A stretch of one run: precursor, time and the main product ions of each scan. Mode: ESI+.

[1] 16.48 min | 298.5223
122.084  40
147.926  36
153.022  35
161.145  38
162.178  15
180.208  9
181.053  29
182.147  15
184.199  68
186.240  27
192.897  22
194.990  12
197.146  20
199.054  43
208.772  18
239.076  27
240.178  43
250.802  9
251.148  28
252.147  20
253.077  100
254.167  3
255.084  18
268.283  34
278.208  28
279.143  49
280.064  69
280.287  53
283.105  2

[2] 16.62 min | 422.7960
120.072  1
133.070  2
134.090  33
135.116  3
148.128  15
149.097  2
162.115  2
170.077  1
176.230  2
190.131  3
195.014  3
211.106  1
239.117  13
296.183  5
297.214  2
321.087  3
322.311  9
323.279  3
324.071  1
336.244  100
337.236  42
338.248  8
339.261  2
343.852  1
350.258  7
351.309  6
352.350  1
355.116  1
364.227  1
377.119  3
377.314  3
378.277  1
404.392  1
405.294  13
406.260  3
407.297  13

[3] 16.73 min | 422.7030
120.104  3
134.120  20
135.141  2
148.153  11
162.163  2
176.165  2
195.088  1
239.137  3
257.092  1
296.253  3
297.248  1
322.211  10
323.205  1
336.255  100
337.256  39
338.317  5
349.227  1
350.266  11
351.230  5
352.234  2
353.254  1
364.236  3
365.386  1
366.279  1
377.225  4
404.453  1
405.286  12
405.960  1
407.345  11

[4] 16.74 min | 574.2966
219.197  2
255.222  12
256.224  4
259.275  2
269.295  10
276.234  5
277.249  3
280.226  3
281.244  35
282.272  7
283.276  100
284.291  23
301.124  9
302.201  4
321.134  2
329.024  2
371.168  2
376.297  4
394.411  2
425.219  2
447.228  2
467.278  3
471.443  2
479.428  2
525.432  3
527.376  2
538.466  11
539.494  6
554.244  3
554.625  3
555.329  35
555.854  6
556.414  39
557.340  55
558.293  7
559.358  2

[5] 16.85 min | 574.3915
212.967  2
245.005  2
255.188  19
256.181  3
257.198  3
269.277  25
270.209  4
281.303  11
282.246  7
283.280  100
284.210  19
300.950  2
301.223  3
309.258  2
311.331  3
319.243  3
323.260  5
324.289  2
372.178  2
375.162  4
381.344  2
447.191  3
511.222  2
512.365  2
538.463  3
539.341  3
546.443  2
555.422  17
556.015  5
556.390  18
557.004  30
557.334  61
558.186  4
558.413  8
559.289  3
572.512  4

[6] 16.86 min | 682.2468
233.090  68
258.209  51
262.079  55
291.125  84
349.308  44
367.214  35
405.087  72
406.886  43
408.306  43
416.259  44
423.772  42
426.251  44
429.016  59
440.196  53
453.180  38
465.217  78
473.573  40
474.672  37
481.239  40
532.596  44
543.866  53
548.397  79
558.352  38
598.297  67
599.388  39
600.377  40
627.604  52
664.380  69
669.737  49
670.317  100
672.432  54
679.402  42

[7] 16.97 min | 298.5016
108.991  39
111.116  42
130.140  14
133.084  17
134.991  22
143.021  19
145.119  32
147.053  12
148.084  24
149.147  9
161.084  14
164.876  38
174.106  21
175.053  12
179.116  26
183.210  37
221.209  39
225.241  16
227.272  38
229.022  13
237.024  22
240.209  10
250.990  9
252.932  25
254.241  16
255.084  17
263.303  11
268.023  24
268.322  15
269.084  16
279.008  63
279.191  63
280.032  100
280.241  20
280.805  9
281.157  47

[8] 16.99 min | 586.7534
255.282  1
281.131  1
283.259  4
419.195  1
473.221  1
474.329  76
475.321  29
476.335  5
530.335  100
531.325  34
532.328  3
532.508  1
541.335  1
568.302  2
569.287  2

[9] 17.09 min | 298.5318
101.085  9
116.073  2
124.147  32
133.177  27
149.147  22
157.991  99
161.989  10
176.990  62
180.049  6
181.219  1
184.991  11
187.084  8
190.954  3
192.079  4
193.115  20
207.147  15
218.990  10
237.116  54
240.147  16
241.082  15
241.284  6
251.207  10
252.771  15
264.087  17
268.316  25
270.269  98
270.990  34
278.147  11
279.145  60
279.881  100
280.255  19
280.940  50
281.202  7
282.334  64

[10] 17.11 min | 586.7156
177.163  2
269.273  4
281.258  22
282.173  2
283.246  25
315.214  4
327.148  5
360.388  2
362.327  2
371.217  9
372.197  10
373.201  2
390.230  2
429.302  2
431.225  2
457.226  2
473.262  4
474.265  57
474.860  2
475.305  23
476.256  5
487.321  6
530.320  100
530.924  3
531.349  31
532.422  2
541.235  4
541.461  2
542.054  2
558.367  3
567.288  2
567.543  2
568.291  9
569.389  13
570.279  4
571.386  3

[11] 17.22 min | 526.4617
177.152  3
195.176  2
221.031  3
227.221  2
239.097  3
270.259  8
271.157  5
283.264  8
299.236  1
309.102  3
314.873  2
315.296  5
316.232  3
327.192  100
328.146  13
329.191  2
339.147  2
339.872  1
341.084  1
371.187  2
421.328  3
447.303  2
451.266  2
465.324  2
467.255  3
479.284  2
481.243  2
491.428  2
492.267  2
506.362  4
507.359  12
507.894  2
508.423  6
509.286  100
509.894  3
510.341  25

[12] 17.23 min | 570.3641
177.094  7
221.143  2
227.222  4
248.992  3
271.165  9
283.214  6
288.147  2
297.251  2
309.255  3
315.206  3
327.163  3
353.173  4
368.286  2
371.192  100
372.151  10
461.374  2
465.356  3
492.942  3
493.416  40
494.358  12
495.024  3
523.316  3
524.531  3
526.202  3
535.103  3
538.326  3
550.422  5
551.010  2
551.338  18
552.300  5
552.526  4
552.869  5
553.366  80
554.274  22
555.364  3
560.748  5

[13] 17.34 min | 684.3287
267.002  2
268.965  5
269.984  1
270.958  1
285.019  3
285.982  2
296.171  1
324.930  7
326.858  2
355.017  17
355.986  5
357.137  2
358.917  4
359.893  5
360.303  2
360.862  3
361.356  2
361.662  2
362.194  2
363.276  1
365.370  2
374.916  2
376.084  2
391.179  1
393.024  3
393.377  2
393.722  2
429.014  100
430.016  35
431.033  8
437.996  2
445.094  2
448.354  1
666.547  3
667.536  2
670.747  2

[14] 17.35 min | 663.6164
269.193  3
281.055  1
283.228  1
405.428  1
406.866  2
440.113  1
493.744  1
495.211  28
496.253  20
502.742  1
543.401  4
551.269  89
552.283  31
552.715  2
553.275  5
573.961  1
607.305  100
608.266  26
608.398  3
608.962  1
609.299  3
647.293  1

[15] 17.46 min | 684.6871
225.105  1
226.968  1
266.946  1
268.971  6
270.001  1
270.939  2
284.978  2
295.015  2
324.961  3
325.957  1
341.008  1
355.051  24
356.063  5
357.087  4
358.943  5
359.962  3
360.218  1
360.909  2
361.856  3
362.152  1
364.226  2
365.178  1
375.093  2
393.368  2
424.678  1
429.034  100
430.044  36
431.027  15
444.865  2
488.902  1
617.416  1
666.580  3

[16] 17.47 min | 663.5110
255.075  1
269.242  3
270.194  1
277.209  1
355.241  2
376.117  1
405.184  1
439.246  1
489.296  2
491.317  1
495.260  32
496.295  15
497.381  2
502.211  1
507.555  1
514.169  1
543.327  5
544.389  1
549.460  1
551.271  91
552.241  34
561.231  2
600.397  2
603.497  1
607.325  100
607.858  1
608.318  38
609.527  2
618.835  1
643.594  3
643.839  1
644.582  1
645.443  1
647.270  1
650.506  1
652.203  4

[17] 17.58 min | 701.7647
233.081  65
283.270  22
291.130  21
309.122  27
309.303  21
315.757  36
362.224  22
367.184  69
405.176  22
407.025  37
445.112  45
447.100  23
457.387  25
475.316  36
483.319  38
484.248  23
503.276  55
505.214  24
507.087  22
511.234  21
588.262  27
599.325  35
621.450  26
636.367  31
657.242  22
664.526  32
672.433  21
682.327  57
682.618  63
683.517  100
684.405  29

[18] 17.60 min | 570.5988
177.078  3
221.023  3
243.120  2
265.076  5
270.926  3
271.142  5
272.126  2
281.309  6
283.168  9
284.178  4
297.236  3
307.247  3
309.171  3
311.220  3
315.180  5
327.203  4
353.208  4
371.177  100
372.209  15
373.181  2
383.276  3
425.339  4
432.714  3
465.440  2
493.314  3
500.657  2
513.301  2
524.407  4
535.112  2
550.508  3
551.396  9
552.344  12
553.321  95
554.260  23
554.460  2
555.262  4

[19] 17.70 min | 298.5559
115.147  23
133.096  47
148.053  15
152.954  43
158.990  36
179.965  100
191.178  73
195.147  16
199.178  32
206.773  25
210.177  17
214.208  15
215.053  31
226.022  27
234.964  22
237.092  64
241.270  32
250.735  95
252.790  87
253.182  18
255.147  15
256.906  40
274.844  23
276.280  15
276.829  18
278.258  35
279.192  62
280.060  41
296.961  16

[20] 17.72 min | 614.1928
177.127  11
221.042  16
247.151  4
263.133  4
271.185  4
279.240  4
281.255  3
283.170  9
309.212  12
310.325  6
315.001  5
327.150  4
353.076  4
355.030  8
356.060  14
356.993  24
358.000  9
371.167  10
415.224  100
416.240  14
444.755  3
457.209  5
507.345  3
566.639  3
567.429  6
568.426  4
569.214  3
570.264  5
579.492  7
580.359  5
592.633  7
594.113  5
595.395  12
597.316  69
598.344  16
603.616  5

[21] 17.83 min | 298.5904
133.013  13
135.053  13
150.178  14
178.991  16
180.035  48
180.959  10
182.030  27
187.015  24
239.272  10
241.147  13
250.808  17
252.748  10
254.203  14
254.741  20
256.240  15
262.962  15
264.085  15
274.026  10
275.342  11
279.185  47
280.127  100
280.901  30
281.081  21
283.740  14

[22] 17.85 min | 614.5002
221.063  6
297.293  5
301.024  6
309.248  11
315.172  6
327.140  8
355.049  7
356.021  8
356.996  10
358.023  12
371.142  6
399.005  5
415.213  100
416.200  11
460.084  5
465.060  10
483.205  5
544.303  5
568.362  5
570.128  5
573.867  5
575.362  5
585.454  5
589.648  6
590.010  5
592.507  5
593.384  6
594.395  5
594.845  5
595.172  5
595.523  5
596.236  9
597.342  73
598.035  9
598.266  15
612.431  7

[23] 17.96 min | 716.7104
575.490  100
575.706  12
576.452  43

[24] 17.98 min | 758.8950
221.115  28
299.046  22
344.127  33
363.272  30
415.099  22
428.935  41
455.386  35
463.522  17
502.223  34
503.277  22
505.585  19
519.960  18
577.217  39
577.481  19
584.803  17
588.098  21
618.615  17
619.928  18
644.369  21
662.241  18
672.497  21
677.412  25
696.459  21
710.434  31
711.325  32
723.584  26
733.445  19
736.918  26
737.446  18
738.366  81
738.587  70
739.055  32
739.458  100
740.325  77
740.692  35
741.176  21

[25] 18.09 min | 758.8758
344.040  6
428.977  5
479.232  12
480.299  5
502.311  8
502.980  5
559.554  6
567.212  6
573.644  6
576.458  8
577.506  11
588.233  5
617.342  5
643.459  5
656.388  6
658.518  8
658.841  8
664.312  5
668.277  5
709.977  6
710.764  8
711.390  6
712.572  8
713.331  12
717.348  6
721.310  6
728.257  6
733.055  5
733.977  5
737.575  14
737.868  5
738.060  5
738.532  100
739.457  30
740.584  12
754.332  9

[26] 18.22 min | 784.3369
383.215  30
502.260  37
511.177  35
520.362  27
590.169  53
598.428  67
607.553  28
659.274  34
667.107  31
683.646  37
684.087  36
684.591  53
685.388  59
691.569  48
696.409  30
697.272  30
711.115  40
722.593  36
723.317  65
734.524  27
735.631  76
736.405  51
737.358  100
737.685  41
738.487  82
740.485  39
741.648  29
742.348  31
745.694  28
763.471  59
763.750  29
764.613  32
765.386  50
765.647  28
767.493  42
768.963  29

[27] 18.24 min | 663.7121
239.070  5
336.090  6
351.991  4
454.820  4
495.238  24
496.230  15
543.321  70
543.440  13
544.363  32
545.498  7
549.238  9
551.282  100
552.309  42
553.317  4
563.517  3
564.841  3
565.539  3
583.199  5
604.425  5
606.997  6
607.303  93
608.317  27
609.352  4
614.964  4
616.001  3
616.495  7
617.948  5
618.581  7
618.933  4
620.354  5
626.495  5
637.276  3
638.991  4
642.127  3
642.452  5
645.490  5

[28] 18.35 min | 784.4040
395.115  61
453.961  37
511.281  71
512.276  50
527.727  72
552.694  64
562.397  40
593.918  68
602.522  38
611.425  49
636.546  38
655.590  37
682.974  41
683.484  94
684.475  42
685.538  96
691.382  39
699.465  36
714.509  100
717.337  55
720.181  62
731.459  38
736.481  98
737.387  70
737.573  40
737.886  49
738.869  92
741.315  44
743.958  42
746.445  43
761.147  50
764.386  58
764.812  43
766.098  45
767.590  37
773.679  80

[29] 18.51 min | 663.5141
336.199  4
495.239  14
496.276  8
496.509  4
515.610  7
532.303  4
533.491  3
543.339  31
544.393  19
549.370  3
550.710  3
551.243  73
551.576  3
552.239  31
563.576  5
564.559  5
569.908  4
571.454  3
572.784  3
583.318  4
587.978  3
593.515  3
603.453  5
605.081  3
607.312  100
608.276  28
608.594  7
616.464  3
617.434  3
617.622  5
639.710  3
643.524  3
645.798  7
647.323  5
647.567  3
649.217  4

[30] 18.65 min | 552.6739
359.858  17
361.870  100
362.872  7
471.360  5
474.226  8
474.845  7
478.547  6
490.134  6
490.347  7
491.064  15
491.662  22
491.978  8
492.279  9
492.494  6
492.775  16
493.056  8
493.219  11
493.501  8
493.865  15
494.532  18
495.055  11
495.734  11
496.415  7
497.172  6
500.857  6
501.160  5
506.720  7
507.739  7
517.388  6
521.692  7
522.730  9
523.031  7
523.433  9
523.827  17
524.665  6
534.214  7

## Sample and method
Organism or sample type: Fungi
MS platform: amaZon X
Preparation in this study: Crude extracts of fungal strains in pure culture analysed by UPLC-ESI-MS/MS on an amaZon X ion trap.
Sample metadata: setting: root endosphere isolate; material: crude extract of pure fungal culture; method: UPLC-ESI-MS/MS, amaZon X
Dataset: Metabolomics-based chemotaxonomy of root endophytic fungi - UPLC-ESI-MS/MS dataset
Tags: Endophytes, Fungi
